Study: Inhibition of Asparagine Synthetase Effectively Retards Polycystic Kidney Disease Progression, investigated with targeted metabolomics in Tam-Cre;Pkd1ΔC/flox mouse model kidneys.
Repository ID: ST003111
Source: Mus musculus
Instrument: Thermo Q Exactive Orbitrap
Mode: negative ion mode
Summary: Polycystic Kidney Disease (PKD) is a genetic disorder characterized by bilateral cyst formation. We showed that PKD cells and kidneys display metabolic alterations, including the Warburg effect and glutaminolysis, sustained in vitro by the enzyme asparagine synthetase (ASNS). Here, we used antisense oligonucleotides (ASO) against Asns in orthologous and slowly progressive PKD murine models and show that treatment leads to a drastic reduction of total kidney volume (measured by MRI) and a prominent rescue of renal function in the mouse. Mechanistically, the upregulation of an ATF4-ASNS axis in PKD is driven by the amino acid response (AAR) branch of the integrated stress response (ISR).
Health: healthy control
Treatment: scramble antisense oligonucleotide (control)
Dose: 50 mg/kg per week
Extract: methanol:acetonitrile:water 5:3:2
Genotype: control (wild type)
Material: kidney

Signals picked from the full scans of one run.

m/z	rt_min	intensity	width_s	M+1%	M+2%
865.028	0.70	3.1e5	1	-	-
280.105	0.70	2.8e5	2	-	-
148.063	0.70	2.5e5	2	-	-
881.003	0.70	2.5e5	2	-	-
186.039	0.70	2.1e5	4	-	-
888.990	0.70	1.7e5	2	-	-
508.985	0.70	1.6e5	2	-	-
452.020	0.70	1.3e5	2	-	-
389.154	0.70	1.1e5	4	-	-
806.987	0.70	1.1e5	2	-	-
131.035	0.70	1.0e5	3	-	-
801.122	0.70	9.0e4	1	-	-
193.072	0.70	2.8e5	2	-	-
895.018	0.70	2.6e5	2	-	-
555.114	0.70	2.2e5	5	-	-
635.997	0.70	2.2e5	4	-	-
285.086	0.70	1.9e5	4	-	-
738.999	0.70	1.8e5	2	-	-
419.114	0.70	1.8e5	5	-	-
156.028	0.70	1.8e5	3	-	-
370.017	0.70	1.6e5	1	-	-
724.984	0.70	1.6e5	2	-	-
227.065	0.70	1.5e5	2	-	-
171.028	0.70	1.3e5	2	-	-
302.100	0.70	1.3e5	2	-	-
653.091	0.70	1.3e5	5	-	-
591.025	0.70	1.3e5	3	-	-
140.012	0.70	1.2e5	2	-	-
963.006	0.70	1.1e5	2	-	-
665.029	0.70	1.1e5	3	-	-
131.046	0.70	1.0e5	2	-	-
159.114	0.70	9.8e4	5	-	-
146.102	0.70	9.0e4	6	-	-
538.975	0.71	5.4e5	5	-	-
391.107	0.71	4.8e5	5	-	-
799.000	0.71	4.4e5	4	-	-
620.978	0.71	4.2e5	5	-	-
206.010	0.71	4.0e5	5	-	-
569.005	0.71	2.9e5	3	-	-
784.984	0.71	1.8e5	2	-	-
495.006	0.71	1.6e5	6	-	-
419.020	0.71	1.5e5	3	-	-
325.162	0.71	1.5e5	2	-	-
501.117	0.71	1.4e5	4	-	-
583.026	0.71	1.3e5	3	-	-
104.035	0.71	1.3e5	2	-	-
288.014	0.71	1.3e5	2	-	-
735.094	0.71	1.2e5	2	-	-
583.120	0.71	9.5e4	2	-	-
747.032	0.71	9.4e4	2	-	-
72.112	0.71	9.2e4	5	-	-
209.001	0.71	7.2e4	4	-	-
224.086	0.71	6.5e4	2	-	-
459.095	0.71	2.3e5	3	-	-
636.952	0.71	2.1e5	5	-	-
896.977	0.71	1.7e5	5	-	-
718.955	0.71	1.5e5	5	-	-
814.019	0.71	1.4e5	2	75	-
262.976	0.71	1.2e5	2	-	-
93.021	0.71	1.2e5	2	-	-
249.081	0.71	8.3e4	3	-	-
198.050	0.71	6.7e4	2	-	-
323.119	0.72	1.5e5	3	-	-
718.000	0.72	1.4e5	3	61	-
405.005	0.72	1.4e5	4	-	-
472.985	0.72	1.2e5	5	-	-
116.973	0.72	1.0e5	6	-	-
882.961	0.72	8.8e4	1	-	-
732.971	0.72	4.8e5	5	26	18
828.989	0.72	3.2e5	5	32	-
814.974	0.72	2.8e5	5	-	-
910.993	0.72	1.5e5	3	-	-
822.961	0.72	1.4e5	2	-	-
323.001	0.72	1.3e5	4	-	-
524.959	0.72	9.9e4	3	-	-
734.929	0.72	9.6e4	3	-	-
472.946	0.73	2.2e5	5	-	-
390.943	0.73	1.6e5	5	-	-
570.963	0.73	1.6e5	2	-	-
307.985	0.73	1.5e5	5	-	-
99.020	0.73	1.2e5	5	-	-
256.111	0.73	9.6e4	4	-	-
337.974	0.73	9.3e4	1	-	-
147.959	0.73	1.1e5	33	-	-
488.959	0.73	1.0e5	5	-	-
405.098	0.73	9.3e4	5	-	-
283.264	0.73	7.8e4	3	-	-
129.092	0.73	6.5e4	2	-	-
428.022	0.73	6.3e4	4	-	-
460.058	0.74	9.3e4	4	-	-
239.997	0.74	7.0e4	2	-	-
487.010	0.74	6.3e4	2	-	-
501.023	0.74	1.4e5	3	-	-
393.066	0.74	1.2e5	5	-	-
378.055	0.74	1.1e5	3	-	-
435.088	0.74	1.1e5	5	-	-
228.064	0.74	9.9e4	5	-	-
168.078	0.74	9.1e4	1	-	-
290.187	0.74	8.7e4	4	-	-
229.060	0.74	7.1e4	6	-	-
222.050	0.75	1.0e5	4	-	-
325.078	0.75	9.4e4	4	-	-
622.973	0.75	8.7e4	3	-	-
202.120	0.75	8.4e4	2	-	-
742.917	0.75	6.8e4	4	-	-
111.009	0.75	6.7e4	1	-	-
295.089	0.75	2.0e5	5	-	-
160.038	0.75	9.2e4	2	-	-
141.020	0.75	5.2e5	5	-	-
337.111	0.75	2.7e5	5	-	-
918.979	0.75	8.0e4	2	-	-
222.135	0.75	7.2e4	3	-	-
750.943	0.75	6.2e4	2	-	-
309.104	0.76	4.8e5	5	-	-
111.020	0.76	2.9e5	2	-	-
241.092	0.76	2.9e5	7	-	-
233.087	0.76	2.9e5	3	-	-
413.003	0.76	2.9e5	6	-	-
376.096	0.76	2.8e5	2	-	-
131.083	0.76	2.6e5	7	-	-
97.041	0.76	2.5e5	10	-	-
674.929	0.76	2.4e5	4	-	-
377.092	0.76	2.3e5	5	-	-
419.977	0.76	1.6e5	5	-	-
141.023	0.76	1.4e5	4	-	-
599.094	0.76	1.2e5	4	-	-
392.071	0.76	1.2e5	3	-	-
213.094	0.76	1.2e5	3	-	-
600.952	0.76	1.1e5	3	-	-
392.111	0.76	1.0e5	5	-	-
669.065	0.76	9.1e4	2	-	-
854.908	0.76	8.8e4	4	-	-
660.914	0.76	8.5e4	3	-	-
630.960	0.76	7.8e4	4	-	-
394.053	0.76	7.7e4	2	-	-
431.100	0.76	7.2e4	2	-	-
311.135	0.76	6.6e4	3	-	-
336.971	0.76	7.7e5	4	9	-
442.993	0.76	7.6e5	4	15	-
568.965	0.76	7.4e5	5	18	-
255.107	0.76	7.0e5	6	-	-
746.986	0.76	7.0e5	5	25	22
427.019	0.76	6.8e5	6	-	-
650.968	0.76	6.3e5	5	20	17
404.958	0.76	6.2e5	5	14	17
143.021	0.76	5.4e5	6	-	-
113.022	0.76	5.0e5	4	-	-
331.000	0.76	4.8e5	6	-	-
374.969	0.76	4.7e5	5	-	-
680.957	0.76	4.2e5	2	19	29
248.997	0.76	4.0e5	5	-	-
509.022	0.76	3.8e5	3	-	-
346.974	0.76	3.5e5	4	-	-
688.944	0.76	3.4e5	4	22	-
762.960	0.76	3.1e5	5	32	-
410.987	0.76	3.1e5	4	-	-
224.978	0.76	3.0e5	5	-	-
770.947	0.76	2.4e5	4	-	-
540.970	0.76	2.4e5	4	-	-
554.949	0.76	2.4e5	5	-	-
756.932	0.76	2.3e5	2	-	-
113.993	0.76	2.3e5	2	-	-
489.085	0.76	2.0e5	5	-	-
830.948	0.76	1.9e5	4	-	-
852.950	0.76	1.8e5	4	-	-
396.972	0.76	1.7e5	3	-	-
474.074	0.76	1.5e5	2	-	-
920.937	0.76	1.2e5	5	-	-
414.962	0.76	1.1e5	3	-	-
936.912	0.76	1.1e5	1	-	-
540.103	0.76	9.6e4	1	-	-
557.072	0.76	9.3e4	4	-	-
127.051	0.76	9.0e4	5	-	-
131.091	0.76	8.8e4	2	-	-
524.959	0.76	8.8e4	2	-	-
764.919	0.76	8.8e4	3	-	-
556.077	0.76	8.7e4	3	-	-
199.070	0.76	8.2e4	4	-	-
644.940	0.76	8.1e4	4	-	-
546.962	0.76	7.7e4	2	-	-
712.963	0.76	7.7e4	2	-	-
681.096	0.76	6.9e4	3	-	-
751.068	0.76	6.9e4	2	-	-
884.898	0.76	6.9e4	2	-	-
623.101	0.76	6.7e4	2	-	-
486.962	0.77	6.9e5	5	13	-
590.968	0.77	5.3e5	4	20	-
456.972	0.77	4.8e5	5	-	-
141.020	0.77	4.2e5	2	-	-
672.971	0.77	3.9e5	5	-	-
508.964	0.77	3.9e5	4	20	-
524.996	0.77	3.9e5	5	-	-
576.952	0.77	3.1e5	4	-	-
574.994	0.77	3.0e5	5	23	-
584.939	0.77	2.6e5	4	-	-
420.972	0.77	2.5e5	2	-	-
292.966	0.77	2.4e5	6	-	-
407.081	0.77	2.4e5	5	-	-
510.980	0.77	2.2e5	4	-	-
844.963	0.77	2.0e5	4	-	-
571.088	0.77	2.0e5	5	-	-
836.976	0.77	1.9e5	3	-	-
740.958	0.77	1.7e5	5	-	-
478.975	0.77	1.6e5	5	-	-
934.954	0.77	1.6e5	2	-	-
838.935	0.77	1.5e5	4	-	-
475.069	0.77	1.4e5	4	-	-
926.966	0.77	1.1e5	1	-	-
127.997	0.77	1.1e5	3	-	-
240.992	0.77	1.1e5	4	-	-
806.987	0.77	9.6e4	2	-	-
460.965	0.77	7.7e4	3	-	-
481.983	0.77	6.9e4	2	-	-
398.988	0.77	6.6e4	3	-	-
598.954	0.77	4.5e5	4	-	-
516.951	0.77	3.4e5	4	-	-
658.955	0.77	3.1e5	3	-	-
754.973	0.77	3.1e5	5	-	-
492.991	0.77	3.0e5	6	-	-
748.945	0.77	2.5e5	4	-	-
434.948	0.77	2.3e5	4	-	-
494.949	0.77	2.1e5	4	-	-
704.919	0.77	2.0e5	2	-	-
502.936	0.77	1.8e5	4	-	-
786.921	0.77	1.6e5	3	-	-
606.999	0.77	1.4e5	4	-	-
772.906	0.77	1.3e5	3	-	-
614.928	0.77	1.2e5	4	-	-
652.926	0.77	1.2e5	2	-	-
860.937	0.77	1.1e5	4	-	-
728.937	0.77	1.1e5	2	-	-
868.924	0.77	1.1e5	2	-	-
912.951	0.77	1.1e5	5	-	-
778.934	0.77	1.1e5	2	-	-
420.932	0.77	1.0e5	4	-	-
353.084	0.77	1.0e5	5	-	-
518.949	0.77	1.0e5	4	-	-
950.929	0.77	9.0e4	2	-	-
316.984	0.77	8.2e4	5	-	-
578.910	0.77	7.1e4	4	-	-
587.061	0.77	7.1e4	3	-	-
570.923	0.77	6.4e4	3	-	-
458.967	0.78	3.6e5	4	-	-
606.941	0.78	3.2e5	3	-	-
428.977	0.78	3.0e5	4	-	-
666.942	0.78	2.4e5	5	37	-
322.955	0.78	2.2e5	5	-	-
696.931	0.78	1.4e5	4	-	-
690.903	0.78	1.3e5	4	-	-
365.032	0.78	8.0e4	2	-	-
600.912	0.78	6.2e4	2	-	-
278.986	0.78	4.6e5	4	-	-
376.963	0.78	3.4e5	2	-	-
426.961	0.78	2.8e5	3	-	-
524.938	0.78	2.5e5	4	-	-
592.926	0.78	2.5e5	4	-	-
510.923	0.78	2.0e5	2	-	-
444.951	0.78	1.8e5	4	-	-
338.969	0.78	1.8e5	3	-	-
622.915	0.78	1.6e5	2	-	-
540.913	0.78	1.2e5	2	-	-
526.954	0.78	1.2e5	3	-	-
556.944	0.78	1.2e5	4	-	-
608.900	0.78	1.1e5	4	-	-
352.945	0.78	8.9e4	2	-	-
682.916	0.78	8.3e4	3	-	-
460.925	0.78	7.3e4	1	-	-
392.938	0.78	7.2e4	1	-	-
720.892	0.78	6.7e4	2	-	-
185.091	0.78	6.4e4	4	-	-
378.962	0.78	6.1e4	2	-	-
262.955	0.79	3.9e5	2	-	-
344.958	0.79	3.1e5	2	-	-
328.984	0.79	2.1e5	3	-	-
412.946	0.79	1.9e5	2	-	-
264.971	0.79	1.8e5	2	-	-
442.935	0.79	1.8e5	2	-	-
362.948	0.79	1.6e5	4	-	-
294.960	0.79	1.5e5	1	-	-
271.081	0.79	1.3e5	5	-	-
474.941	0.79	1.1e5	3	-	-
254.968	0.79	1.0e5	4	-	-
526.897	0.79	1.0e5	2	-	-
428.920	0.79	9.9e4	2	-	-
144.973	0.79	9.4e4	2	-	-
148.063	0.79	8.8e4	2	-	-
280.945	0.79	8.8e4	1	-	-
317.977	0.79	7.9e4	8	-	-
564.931	0.79	6.8e4	1	-	-
430.935	0.79	6.5e4	1	-	-
84.991	0.79	4.0e5	5	-	-
246.981	0.79	3.3e5	3	-	-
166.994	0.79	2.8e5	8	-	-
326.111	0.79	2.5e5	1	-	-
278.929	0.79	1.9e5	1	-	-
330.943	0.79	1.9e5	1	-	-
128.960	0.79	1.9e5	2	-	-
360.932	0.79	1.9e5	1	-	-
196.983	0.79	1.5e5	4	-	-
314.969	0.79	1.2e5	2	-	-
346.916	0.79	1.0e5	1	-	-
332.958	0.79	9.2e4	5	-	-
129.019	0.79	8.0e4	3	-	-
158.970	0.79	6.7e4	2	-	-
182.968	0.79	6.5e4	1	-	-
398.930	0.79	6.3e4	2	-	-
468.912	0.79	6.2e4	1	-	-
384.951	0.79	6.2e4	2	-	-
187.010	0.79	2.3e5	1	-	-
248.939	0.79	2.0e5	2	-	-
232.966	0.79	1.8e5	2	-	-
114.980	0.79	1.7e5	4	-	-
283.029	0.79	1.5e5	5	-	-
302.948	0.79	1.0e5	2	-	-
264.913	0.79	8.9e4	2	-	-
234.924	0.79	6.8e4	2	-	-
286.974	0.79	6.1e4	2	-	-
126.965	0.80	5.5e5	26	-	-
281.108	0.80	2.1e5	1	-	-
204.971	0.80	1.6e5	2	-	-
220.945	0.80	1.5e5	3	-	-
288.932	0.80	8.7e4	2	-	-
190.955	0.80	7.4e4	2	-	-
195.086	0.80	6.9e4	3	-	-
176.984	0.80	6.8e4	3	-	-
297.103	0.80	6.8e4	1	-	-
272.958	0.80	6.6e4	2	-	-
94.981	0.80	1.6e5	49	-	-
194.906	0.80	1.4e5	1	-	-
316.979	0.80	6.9e4	6	-	-
160.936	0.81	2.1e5	1	-	-
206.929	0.81	8.7e4	3	-	-
100.986	0.81	8.0e4	5	-	-
204.913	0.81	6.6e4	3	-	-
187.010	0.83	3.1e5	2	-	-
194.906	0.83	2.2e5	3	-	-
115.051	0.84	2.0e5	1	-	-
148.044	0.85	1.7e5	3	-	-
117.929	0.85	1.4e5	4	-	-
111.020	0.86	1.4e5	3	-	-
201.136	0.86	8.7e4	3	-	-
194.046	0.86	7.9e4	2	-	-
203.997	0.86	2.1e5	2	8	-
204.981	0.86	1.1e5	2	-	-
98.025	0.87	3.0e5	2	-	-
202.120	0.87	8.6e4	2	-	-
202.049	0.87	6.2e4	2	-	-
243.062	0.87	3.9e5	1	10	-
135.031	0.87	2.5e5	2	-	-
194.906	0.87	1.9e5	1	-	-
213.034	0.87	1.8e5	1	-	-
262.070	0.87	9.4e4	2	-	-
200.104	0.87	8.8e4	2	-	-
173.987	0.87	8.6e4	1	-	-
248.054	0.87	7.4e4	1	-	-
306.058	0.87	6.2e4	1	-	-
226.996	0.87	6.1e4	5	-	-
212.090	0.88	3.3e5	2	11	-
74.025	0.88	2.8e5	9	-	-
170.080	0.88	1.4e5	2	7	-
279.039	0.88	1.0e5	1	-	-
137.036	0.88	9.3e4	4	-	-
307.047	0.88	8.6e4	2	-	-
218.997	0.88	7.9e4	2	-	-
283.164	0.88	7.0e4	2	-	-
214.049	0.88	6.6e4	2	-	-
198.075	0.88	2.1e5	2	8	-
115.051	0.88	2.0e5	3	-	-
97.041	0.88	1.7e5	1	-	-
272.099	0.88	1.1e5	2	-	-
258.083	0.88	7.1e4	2	-	-
306.049	0.88	6.8e4	2	-	-
68.014	0.88	2.9e5	4	-	-
158.082	0.88	2.3e5	5	9	-
269.067	0.88	1.8e5	8	14	-
95.025	0.88	1.1e5	14	-	-
258.182	0.89	8.4e4	2	12	-
340.126	0.89	6.8e4	3	-	-
120.032	0.89	1.2e5	2	-	-
187.010	0.90	3.9e5	4	-	-
121.030	0.91	1.0e5	3	11	-
115.051	0.92	2.2e5	5	-	-
178.051	0.92	9.2e4	3	17	-
92.025	0.92	7.9e4	7	-	-
86.025	0.93	1.6e5	6	-	-
187.010	0.93	3.6e5	2	-	-
194.906	0.93	3.3e5	13	-	-
117.929	0.95	1.8e5	6	-	-
120.032	0.95	1.2e5	4	-	-
188.002	0.96	1.3e5	4	-	-
121.030	0.96	9.9e4	2	-	-
174.992	0.96	6.1e4	30	-	-
113.036	0.97	1.4e5	19	-	-
84.009	0.97	6.5e4	54	-	-
72.009	0.97	1.5e5	14	-	-
115.051	0.97	2.1e5	1	-	-
202.987	0.98	1.3e5	16	-	-
117.929	0.99	1.9e5	2	-	-
178.051	0.99	6.9e5	2	-	-
187.010	1.00	3.9e5	4	-	-
